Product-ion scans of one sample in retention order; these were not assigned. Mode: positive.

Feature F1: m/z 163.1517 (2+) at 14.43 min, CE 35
> 58.0731 / 35
> 59.0523 / 57
> 60.1436 / 20
> 133.6775 / 5
> 182.3727 / 6
> 211.2986 / 6
> 224.2452 / 69
> 225.3091 / 9
> 252.2360 / 100
> 253.3022 / 12
> 266.2781 / 30
> 267.2038 / 16
> 268.3342 / 5

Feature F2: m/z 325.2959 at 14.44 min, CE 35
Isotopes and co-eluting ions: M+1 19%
> 210.1843 / 34
> 211.2299 / 4
> 238.2926 / 9
> 266.2221 / 100
> 267.2752 / 15

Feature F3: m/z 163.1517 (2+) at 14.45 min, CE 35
> 58.0243 / 38
> 59.0869 / 56
> 60.1355 / 22
> 133.7302 / 5
> 182.3595 / 5
> 210.2374 / 5
> 211.1514 / 4
> 224.2542 / 72
> 225.3279 / 10
> 252.2229 / 100
> 253.2757 / 16
> 266.2602 / 37
> 267.1792 / 18

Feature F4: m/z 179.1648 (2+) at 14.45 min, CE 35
> 149.6604 / 10
> 170.7034 / 100
> 269.1769 / 13
> 286.3116 / 12

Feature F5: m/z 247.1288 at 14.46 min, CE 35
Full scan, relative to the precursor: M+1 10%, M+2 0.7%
> 118.1046 / 100
> 184.1607 / 6
> 229.1454 / 9
> 230.1418 / 38

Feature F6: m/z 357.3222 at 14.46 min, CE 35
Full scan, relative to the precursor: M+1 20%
> 182.2286 / 5
> 211.1454 / 4
> 212.2098 / 5
> 227.1202 / 6
> 241.2459 / 100
> 269.1928 / 64
> 281.3150 / 8
> 298.2560 / 91

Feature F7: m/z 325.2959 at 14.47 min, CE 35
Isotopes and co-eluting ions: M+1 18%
> 210.2371 / 33
> 266.2218 / 100

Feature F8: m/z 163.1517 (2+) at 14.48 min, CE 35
> 58.0721 / 36
> 59.0320 / 53
> 60.0697 / 18
> 133.7254 / 6
> 182.2887 / 9
> 210.2302 / 4
> 211.2937 / 7
> 224.1993 / 69
> 225.3056 / 9
> 252.2464 / 100
> 253.3301 / 12
> 266.2018 / 34
> 267.2062 / 16
> 268.3128 / 6

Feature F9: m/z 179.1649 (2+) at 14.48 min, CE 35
> 149.6891 / 9
> 170.6759 / 100
> 269.1448 / 14
> 286.2363 / 13

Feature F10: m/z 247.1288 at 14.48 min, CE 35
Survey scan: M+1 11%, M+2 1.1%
> 118.0858 / 100
> 184.1893 / 6
> 229.1685 / 9
> 230.1573 / 36

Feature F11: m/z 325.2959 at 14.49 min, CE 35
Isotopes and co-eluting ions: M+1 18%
> 210.2603 / 15
> 211.2039 / 24
> 239.3013 / 9
> 266.2524 / 22
> 267.2140 / 100

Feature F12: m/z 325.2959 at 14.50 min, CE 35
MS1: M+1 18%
> 210.2197 / 33
> 266.2358 / 100
> 267.2337 / 15

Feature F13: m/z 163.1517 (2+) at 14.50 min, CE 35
> 58.0502 / 39
> 59.0634 / 63
> 60.0614 / 20
> 133.6037 / 6
> 182.2547 / 8
> 210.3262 / 5
> 211.2965 / 4
> 224.1958 / 78
> 225.3494 / 8
> 252.2346 / 100
> 253.2767 / 12
> 266.2346 / 34
> 267.1920 / 21
> 268.3327 / 7

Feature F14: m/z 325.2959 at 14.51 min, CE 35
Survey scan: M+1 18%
> 210.1902 / 17
> 211.2020 / 28
> 267.2437 / 100

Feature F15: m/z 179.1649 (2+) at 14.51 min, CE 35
> 149.6529 / 9
> 170.7090 / 100
> 269.1969 / 13
> 286.3062 / 13

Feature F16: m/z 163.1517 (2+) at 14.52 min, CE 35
> 58.0716 / 40
> 59.0528 / 59
> 60.1086 / 24
> 133.6358 / 5
> 182.2817 / 8
> 210.2683 / 4
> 211.2575 / 5
> 224.2261 / 75
> 225.2432 / 8
> 252.2615 / 100
> 253.2790 / 14
> 266.2940 / 35
> 267.2446 / 15
> 268.3352 / 6

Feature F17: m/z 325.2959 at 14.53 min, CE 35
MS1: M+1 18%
> 210.2471 / 32
> 266.2263 / 100
> 267.2694 / 15

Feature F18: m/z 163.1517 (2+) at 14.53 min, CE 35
> 58.0126 / 40
> 59.0698 / 62
> 60.0539 / 19
> 133.6126 / 8
> 182.2635 / 10
> 211.2770 / 9
> 224.3524 / 71
> 225.3406 / 7
> 252.2251 / 100
> 253.2479 / 13
> 266.3201 / 35
> 267.3010 / 15

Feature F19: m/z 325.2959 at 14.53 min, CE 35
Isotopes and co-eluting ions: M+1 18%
> 210.2411 / 15
> 211.1763 / 24
> 239.2657 / 8
> 266.2504 / 21
> 267.2564 / 100

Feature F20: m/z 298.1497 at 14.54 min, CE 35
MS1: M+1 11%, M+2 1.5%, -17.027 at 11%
> 101.0648 / 24
> 119.0041 / 100

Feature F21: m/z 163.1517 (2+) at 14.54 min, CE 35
> 58.0696 / 46
> 59.0358 / 63
> 60.0764 / 25
> 133.7307 / 8
> 182.3094 / 9
> 210.2065 / 5
> 211.1894 / 6
> 224.2683 / 70
> 225.2392 / 12
> 252.2326 / 100
> 253.1616 / 18
> 266.2805 / 37
> 267.2005 / 23
> 268.3419 / 7

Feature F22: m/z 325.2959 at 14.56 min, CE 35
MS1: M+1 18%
> 210.1974 / 34
> 211.2368 / 4
> 238.3080 / 9
> 266.2497 / 100
> 267.3475 / 15

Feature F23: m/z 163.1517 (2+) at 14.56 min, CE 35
> 58.0768 / 40
> 59.0774 / 57
> 60.1337 / 17
> 112.5411 / 4
> 133.6573 / 4
> 182.2057 / 9
> 210.2190 / 7
> 211.2507 / 5
> 224.2467 / 72
> 225.3223 / 7
> 252.2503 / 100
> 253.2850 / 10
> 266.2584 / 34
> 267.2849 / 16
> 268.3312 / 5

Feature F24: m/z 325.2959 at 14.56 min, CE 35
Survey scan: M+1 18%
> 210.2434 / 16
> 211.2950 / 25
> 239.3582 / 9
> 266.4218 / 28
> 267.2845 / 100

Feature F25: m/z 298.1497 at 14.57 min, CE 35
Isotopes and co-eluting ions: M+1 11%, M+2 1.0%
> 101.0398 / 23
> 119.0755 / 100

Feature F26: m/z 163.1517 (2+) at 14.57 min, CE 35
> 58.0791 / 37
> 59.0490 / 53
> 60.1463 / 21
> 133.7747 / 9
> 182.2269 / 8
> 210.2594 / 5
> 211.2513 / 4
> 224.1825 / 69
> 225.2447 / 9
> 252.2378 / 100
> 253.3161 / 14
> 266.2504 / 27
> 267.2824 / 15
> 268.2589 / 5

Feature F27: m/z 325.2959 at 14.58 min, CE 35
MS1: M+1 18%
> 210.2136 / 33
> 238.2995 / 8
> 266.2249 / 100

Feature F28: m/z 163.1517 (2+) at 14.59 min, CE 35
> 58.1072 / 37
> 59.0479 / 53
> 60.0867 / 19
> 133.7267 / 7
> 182.2919 / 10
> 224.2155 / 65
> 225.2340 / 9
> 252.2631 / 100
> 253.2175 / 14
> 266.2812 / 31
> 267.2504 / 16
> 268.3204 / 6

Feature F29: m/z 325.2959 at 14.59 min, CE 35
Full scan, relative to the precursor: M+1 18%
> 210.2601 / 15
> 211.1940 / 22
> 266.2379 / 21
> 267.2770 / 100

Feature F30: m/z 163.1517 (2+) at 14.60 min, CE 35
> 58.0434 / 39
> 59.0942 / 60
> 60.0589 / 21
> 133.7831 / 5
> 182.2014 / 7
> 210.2033 / 6
> 211.3208 / 4
> 224.2162 / 68
> 225.2484 / 10
> 252.2044 / 100
> 253.2610 / 17
> 266.2050 / 34
> 267.3083 / 19
> 268.2849 / 5

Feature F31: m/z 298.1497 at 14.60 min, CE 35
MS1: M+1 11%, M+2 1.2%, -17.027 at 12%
> 101.1332 / 23
> 118.9935 / 100

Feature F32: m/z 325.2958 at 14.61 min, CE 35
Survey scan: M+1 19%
> 210.2062 / 33
> 211.2410 / 4
> 266.2751 / 100
> 267.2702 / 15

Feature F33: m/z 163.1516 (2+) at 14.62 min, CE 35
> 58.0507 / 38
> 59.0539 / 56
> 60.1579 / 20
> 133.6658 / 6
> 182.2666 / 8
> 210.1049 / 4
> 224.2350 / 74
> 225.2713 / 7
> 252.2502 / 100
> 253.3765 / 10
> 266.2504 / 35
> 267.1802 / 14
> 268.3618 / 4

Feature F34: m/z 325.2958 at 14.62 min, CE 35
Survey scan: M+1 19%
> 210.2482 / 17
> 211.2125 / 22
> 239.2845 / 8
> 266.2257 / 22
> 267.2812 / 100

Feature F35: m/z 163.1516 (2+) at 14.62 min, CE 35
> 58.1234 / 38
> 59.0424 / 55
> 60.0512 / 22
> 133.7492 / 8
> 182.2321 / 9
> 210.3605 / 6
> 211.3341 / 6
> 224.2108 / 65
> 225.2043 / 11
> 252.2692 / 100
> 253.3040 / 16
> 266.2366 / 33
> 267.1937 / 25
> 268.3050 / 6

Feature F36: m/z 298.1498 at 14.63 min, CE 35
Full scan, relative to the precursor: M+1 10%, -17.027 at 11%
> 101.1102 / 22
> 119.0237 / 100
> 257.0547 / 5
> 282.2053 / 8

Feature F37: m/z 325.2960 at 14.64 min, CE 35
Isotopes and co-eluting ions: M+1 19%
> 210.2096 / 33
> 238.2904 / 9
> 266.2521 / 100
> 267.2858 / 13

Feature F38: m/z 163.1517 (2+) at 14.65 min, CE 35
> 58.0830 / 36
> 59.0493 / 59
> 60.0873 / 19
> 133.6557 / 5
> 182.2373 / 9
> 211.1752 / 6
> 224.2513 / 67
> 225.2993 / 7
> 252.2402 / 100
> 253.2725 / 10
> 266.2401 / 31
> 267.1828 / 15
> 268.2106 / 6

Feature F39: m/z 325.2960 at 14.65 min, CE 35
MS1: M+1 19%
> 210.1700 / 15
> 211.2237 / 25
> 266.2234 / 20
> 267.2436 / 100

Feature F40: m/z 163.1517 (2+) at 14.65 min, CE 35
> 58.0587 / 38
> 59.0597 / 61
> 60.1478 / 20
> 133.7432 / 8
> 182.2840 / 9
> 210.2891 / 4
> 211.1566 / 5
> 224.2390 / 68
> 225.2981 / 10
> 252.2703 / 100
> 253.2802 / 15
> 266.3149 / 36
> 267.2725 / 16
> 268.3138 / 5

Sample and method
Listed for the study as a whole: Physcomitrium patens, blank sample
Acquired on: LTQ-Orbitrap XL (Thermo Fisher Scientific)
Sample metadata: strain: Gransden; organism: Physcomitrium patens; tissue: gametophore; treatment: 34S treatment
Title: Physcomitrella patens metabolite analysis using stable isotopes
